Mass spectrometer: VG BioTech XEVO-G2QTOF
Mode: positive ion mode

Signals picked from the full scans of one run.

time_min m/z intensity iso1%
6.52 246.157 1.5e2 -
6.52 517.230 1.5e2 -
6.52 536.241 1.2e2 -
6.52 527.239 1.8e2 -
6.52 532.330 1.7e2 -
6.52 163.039 1.9e2 -
6.52 437.268 1.5e2 -
6.53 130.966 2.4e2 -
6.53 527.256 2.0e2 -
6.53 293.193 3.0e2 -
6.53 535.237 2.7e2 -
6.53 553.247 2.2e2 -
6.53 295.230 1.4e2 -
6.54 534.350 1.6e2 -
6.54 135.116 1.4e2 -
6.54 183.139 1.4e2 -
6.54 267.167 1.3e2 -
6.54 527.225 1.1e2 -
6.54 283.170 3.4e2 -
6.54 455.285 2.1e2 -
6.54 509.240 1.5e2 -
6.54 516.340 1.3e2 -
6.55 437.264 1.7e2 -
6.55 241.183 1.7e2 -
6.55 113.014 1.1e2 -
6.55 139.110 2.0e2 -
6.55 223.987 1.3e2 -
6.56 171.139 1.7e2 -
6.56 169.971 1.5e2 -
6.56 167.143 1.2e2 -
6.56 112.518 2.4e2 -
6.56 293.212 1.5e2 -
6.56 153.125 2.6e2 -
6.57 158.004 1.6e2 -
6.57 199.986 1.2e2 -
6.57 147.931 1.7e2 -
6.57 295.224 1.3e2 -
6.58 171.098 1.7e2 -
6.58 182.987 1.7e2 -
6.58 169.085 1.4e2 -
6.58 171.991 1.2e2 -
6.58 223.988 1.9e2 -
6.58 165.984 1.2e2 -
6.59 128.951 2.4e2 -
6.59 167.140 1.3e2 -
6.59 148.062 1.2e2 -
6.60 140.996 1.5e2 -
6.60 182.982 1.4e2 -
6.60 197.154 1.2e2 -
6.60 169.976 2.5e2 -
6.60 156.983 1.2e2 -
6.60 185.154 1.2e2 -
6.61 184.987 2.7e2 -
6.61 113.017 2.0e2 -
6.61 195.993 1.3e2 -
6.61 139.110 1.2e2 -
6.61 293.212 2.0e2 -
6.61 224.163 2.0e2 -
6.61 365.135 1.7e2 -
6.61 223.165 1.2e2 -
6.61 365.142 3.1e2 -
6.61 111.520 3.0e2 -
6.61 154.987 1.6e2 -
6.62 130.052 1.2e2 -
6.62 197.152 1.8e2 -
6.63 169.983 1.1e2 -
6.63 190.959 1.7e2 -
6.63 169.973 2.5e2 -
6.64 110.022 2.8e2 -
6.64 141.980 1.3e2 -
6.64 451.257 1.3e2 -
6.64 435.255 1.1e2 -
6.64 130.968 2.0e2 -
6.65 91.504 1.1e2 -
6.65 128.947 1.5e2 -
6.65 186.978 1.2e2 -
6.65 142.121 1.2e2 -
6.65 169.980 3.0e2 -
6.65 139.112 1.2e2 -
6.66 154.991 1.4e2 -
6.66 534.217 1.6e2 -
6.66 91.500 1.4e2 -
6.66 167.142 1.1e2 -
6.68 128.951 1.6e2 -
6.68 224.162 1.4e2 -
6.68 251.139 1.2e2 -
6.69 171.101 1.3e2 -
6.69 109.101 1.2e2 -
6.70 169.088 3.0e2 -
6.70 293.209 1.5e2 -
6.70 199.988 1.3e2 -
6.70 750.386 2.7e2 30
6.70 130.964 2.1e2 -
6.70 184.980 2.0e2 -
6.70 309.210 1.1e2 -
6.71 551.235 3.4e2 -
6.71 186.957 2.4e2 -
6.71 787.316 2.3e2 -
6.71 171.139 1.6e2 -
6.71 405.287 1.5e2 -
6.71 469.258 1.4e2 -
6.71 141.958 1.2e2 -
6.71 149.927 1.2e2 -
6.71 766.399 2.7e2 -
6.71 90.508 2.2e2 -
6.71 441.301 1.2e2 -
6.72 787.345 1.4e2 -
6.72 504.293 1.2e2 -
6.72 153.131 1.5e2 -
6.72 182.985 1.4e2 -
6.72 157.998 1.3e2 -
6.73 424.285 3.0e2 -
6.73 766.418 2.2e2 -
6.73 551.225 1.4e2 -
6.73 223.985 1.2e2 -
6.73 111.522 3.0e2 -
6.73 169.977 2.5e2 -
6.73 749.360 2.1e2 -
6.73 112.522 1.4e2 -
6.73 111.987 1.2e2 -
6.73 171.150 1.4e2 -
6.73 131.532 1.2e2 -
6.73 567.226 1.1e2 -
6.74 224.166 3.4e2 -
6.74 90.504 2.0e2 -
6.74 517.232 1.5e2 -
6.74 102.033 1.4e2 -
6.74 139.988 2.8e2 -
6.74 253.214 1.6e2 -
6.76 130.046 1.1e2 -
6.76 169.975 3.4e2 -
6.76 153.126 2.1e2 -
6.76 142.120 1.3e2 -
6.76 186.978 1.3e2 -
6.77 169.090 1.5e2 -
6.77 535.231 1.2e2 -
6.77 130.050 1.8e2 -
6.77 188.958 1.5e2 -
6.77 186.954 1.9e2 -
6.77 111.519 1.6e2 -
6.77 199.168 1.3e2 -
6.78 295.223 1.5e2 -
6.78 142.124 1.4e2 -
6.78 197.153 1.5e2 -
6.78 167.146 1.2e2 -
6.78 147.930 1.1e2 -
6.79 467.248 1.7e2 -
6.79 449.246 1.3e2 -
6.79 154.990 1.2e2 -
6.79 112.518 2.0e2 -
6.79 186.982 1.4e2 -
6.79 113.016 1.3e2 -
6.79 223.986 1.2e2 -
6.79 453.270 1.1e2 -
6.79 183.141 1.3e2 -
6.80 449.221 1.8e2 -
6.80 186.959 1.6e2 -
6.80 155.104 1.4e2 -
6.80 451.241 2.4e2 -
6.81 130.967 1.9e2 -
6.81 90.503 1.5e2 -
6.81 182.982 1.2e2 -
6.81 455.275 1.4e2 -
6.81 433.230 1.2e2 -
6.82 295.232 1.2e2 -
6.82 211.165 1.6e2 -
6.82 567.228 1.3e2 -
6.82 186.980 1.2e2 -
6.82 184.982 2.8e2 -
6.82 139.988 2.7e2 -
6.83 469.268 2.8e2 -
6.83 451.244 2.2e2 -
6.83 293.212 1.7e2 -
6.83 269.190 3.2e2 23
6.83 228.200 2.7e2 -
6.83 153.127 2.2e2 -
6.83 130.962 1.4e2 -
6.83 518.338 1.3e2 -
6.84 224.161 3.3e2 -
6.84 111.521 2.6e2 -
6.84 182.963 1.5e2 -
6.88 173.097 3.4e2 -
6.88 425.307 2.8e2 -
6.88 514.232 1.9e2 -
6.88 581.212 1.3e2 -
6.90 530.316 3.1e2 -
6.90 267.131 1.7e2 -
6.90 151.073 1.4e2 -
6.90 281.154 1.2e2 -
6.92 509.255 2.1e2 -
6.92 224.165 1.8e2 -
6.92 211.168 1.4e2 -
6.94 149.928 1.1e2 -
6.95 175.147 1.4e2 -
6.96 156.991 1.4e2 -
6.96 530.306 1.4e2 -
6.97 182.983 1.9e2 -
7.00 199.171 1.9e2 -
7.00 132.531 1.1e2 -
7.00 453.262 2.0e2 -
7.00 130.051 1.6e2 -
7.00 154.988 1.1e2 -
7.01 516.340 2.4e2 -
7.01 182.987 1.7e2 -
7.01 188.956 1.3e2 -
7.01 131.533 1.9e2 -
7.01 265.161 1.8e2 -
7.01 509.243 1.7e2 -
7.02 267.172 2.8e2 -
7.02 147.931 1.8e2 -
7.02 431.313 1.6e2 -
7.02 89.506 1.2e2 -
7.02 267.178 3.0e2 -
7.02 417.244 2.6e2 -
7.02 113.017 1.9e2 -
7.02 488.311 1.8e2 -
7.02 112.518 1.6e2 -
7.02 94.046 1.5e2 -
7.02 113.060 1.4e2 -
7.02 525.224 1.4e2 -
7.03 139.987 2.4e2 -
7.03 186.955 2.2e2 -
7.03 223.063 1.5e2 -
7.03 516.331 3.5e2 -
7.03 199.167 1.2e2 -
7.03 489.299 1.5e2 -
7.03 532.320 1.2e2 -
7.03 91.502 1.2e2 -
7.04 471.271 1.7e2 -
7.04 417.232 1.1e2 -
7.04 130.966 2.2e2 -
7.04 147.116 1.5e2 -
7.04 269.209 1.3e2 -
7.05 435.263 2.0e2 -
7.05 149.931 2.0e2 -
7.05 167.145 1.5e2 -
7.05 214.090 2.5e2 -
7.05 185.153 1.3e2 -
7.05 110.020 3.6e2 -
7.06 188.955 1.6e2 -
7.06 128.948 1.5e2 -
7.06 90.500 1.2e2 -
7.07 169.083 1.7e2 -
7.07 251.200 1.2e2 -
7.07 211.172 1.6e2 -
7.07 182.964 1.1e2 -
7.08 141.983 1.3e2 -
7.09 113.016 1.8e2 -
7.09 102.034 1.4e2 -
7.09 90.503 1.7e2 -
7.09 158.028 1.1e2 -
7.09 214.088 2.6e2 -
7.09 469.258 1.9e2 -
7.09 111.520 1.9e2 -
7.10 199.168 1.6e2 -
7.10 156.989 2.0e2 -
7.10 91.507 1.6e2 -
7.10 251.205 1.2e2 -
7.10 190.960 1.7e2 -
7.11 169.978 2.6e2 -
7.11 148.057 1.2e2 -
7.11 149.131 1.3e2 -
7.12 285.187 1.7e2 -
7.12 149.929 1.4e2 -
7.12 147.933 1.4e2 -
7.12 186.980 1.3e2 -
7.12 130.047 2.6e2 -
7.12 169.086 1.9e2 -
7.12 183.139 1.6e2 -
7.12 113.059 1.3e2 -
7.13 102.034 1.8e2 -
7.13 485.252 1.3e2 -
7.14 186.985 1.4e2 -
7.14 211.171 1.5e2 -
7.14 142.122 1.5e2 -
7.14 188.958 1.3e2 -
7.14 527.242 1.3e2 -
7.14 111.522 3.0e2 -
7.14 185.154 2.0e2 -
7.15 186.956 2.9e2 -
7.15 485.263 1.5e2 -
7.15 158.005 1.5e2 -
7.15 471.262 1.5e2 -
7.17 224.161 2.1e2 -
7.17 471.275 1.5e2 -
7.17 295.217 1.2e2 -
7.18 171.100 1.9e2 -
7.18 295.231 1.2e2 -
7.18 506.312 1.9e2 -
7.18 128.951 1.7e2 -
7.18 199.986 1.3e2 -
7.18 534.350 1.1e2 -
7.18 171.105 2.7e2 -
7.18 153.122 1.2e2 -
7.19 435.251 3.5e2 36
7.19 453.261 3.4e2 -
7.19 506.305 1.7e2 -
7.19 487.291 1.5e2 -
7.19 283.168 1.6e2 -
7.20 515.319 2.0e2 -
7.20 190.955 1.6e2 -
7.20 171.145 1.6e2 -
7.21 182.963 2.5e2 -
7.21 169.975 2.1e2 -
7.21 281.151 1.1e2 -
7.22 487.276 1.5e2 -
7.22 507.233 2.6e2 -
7.22 153.130 1.2e2 -
7.23 508.207 2.4e2 -
7.23 130.051 2.0e2 -
7.23 500.304 1.2e2 -
7.23 515.330 2.4e2 -
7.23 416.223 1.2e2 -
7.24 111.521 2.4e2 -
7.24 197.154 1.2e2 -
7.25 169.085 1.6e2 -
7.25 199.164 1.5e2 -
7.25 190.959 1.5e2 -
7.25 515.309 1.4e2 -
7.25 90.510 1.4e2 -
7.26 251.198 1.7e2 -
7.26 153.125 1.5e2 -
7.26 142.124 1.2e2 -
7.26 111.524 2.0e2 -
7.26 167.145 1.5e2 -
7.27 451.236 3.7e2 -
7.27 204.138 2.3e2 -
7.27 169.980 2.0e2 -
7.27 139.985 1.7e2 -
7.27 102.033 1.7e2 -
7.27 199.988 1.2e2 -
7.28 110.020 2.9e2 -
7.28 141.979 1.3e2 -
7.28 415.227 1.6e2 -
7.28 295.227 1.6e2 -
7.28 188.953 1.5e2 -
7.28 223.988 1.5e2 -
7.29 139.987 2.3e2 -
7.29 167.142 1.8e2 -
7.29 112.519 1.6e2 -
7.29 158.002 1.6e2 -
7.29 149.928 1.3e2 -
7.29 204.136 3.0e2 -
7.29 169.975 1.8e2 -
7.29 94.046 1.1e2 -
7.29 451.249 2.0e2 -
7.30 91.502 1.5e2 -
7.30 199.162 1.1e2 -
7.30 89.506 1.3e2 -
7.30 165.985 1.1e2 -
7.30 148.058 1.1e2 -
7.31 153.128 2.7e2 -
7.31 224.162 2.1e2 -
7.31 199.168 1.8e2 -
7.31 113.014 2.0e2 -
7.31 195.993 1.4e2 -
7.31 186.960 1.7e2 -
7.31 154.990 1.3e2 -
7.31 142.119 1.2e2 -
7.31 283.165 1.1e2 -
7.34 139.989 2.6e2 -
7.34 269.208 1.5e2 -
7.34 130.965 1.5e2 -
7.34 223.990 2.0e2 -
7.35 224.165 2.9e2 -
7.35 283.170 1.9e2 -
7.35 113.016 1.8e2 -
7.35 102.035 1.5e2 -
7.35 147.932 1.5e2 -
7.35 293.185 1.2e2 -
7.36 199.171 1.5e2 -
7.37 527.235 1.8e2 -
7.37 182.962 1.6e2 -
7.38 90.503 2.9e2 -
7.38 163.038 1.2e2 -
7.38 293.189 3.5e2 -
7.38 169.978 2.0e2 -
7.38 90.510 1.6e2 -
7.38 265.158 1.5e2 -
7.38 454.266 1.3e2 -
7.39 284.617 1.6e2 -
7.39 147.934 1.4e2 -
7.40 186.957 1.9e2 -
7.40 190.956 1.7e2 -
7.40 253.215 1.6e2 -
7.40 110.019 2.5e2 -
7.40 186.975 1.5e2 -
7.41 295.228 1.3e2 -
7.42 139.987 2.2e2 -
7.42 261.046 1.3e2 -
7.42 130.052 1.7e2 -
7.44 253.211 1.7e2 -
7.44 156.990 2.1e2 -
7.44 186.982 1.6e2 -
7.45 112.518 1.7e2 -
7.45 131.533 1.2e2 -
7.45 90.506 2.9e2 -
7.45 154.989 1.6e2 -
7.46 153.128 1.5e2 -
7.47 91.505 1.5e2 -
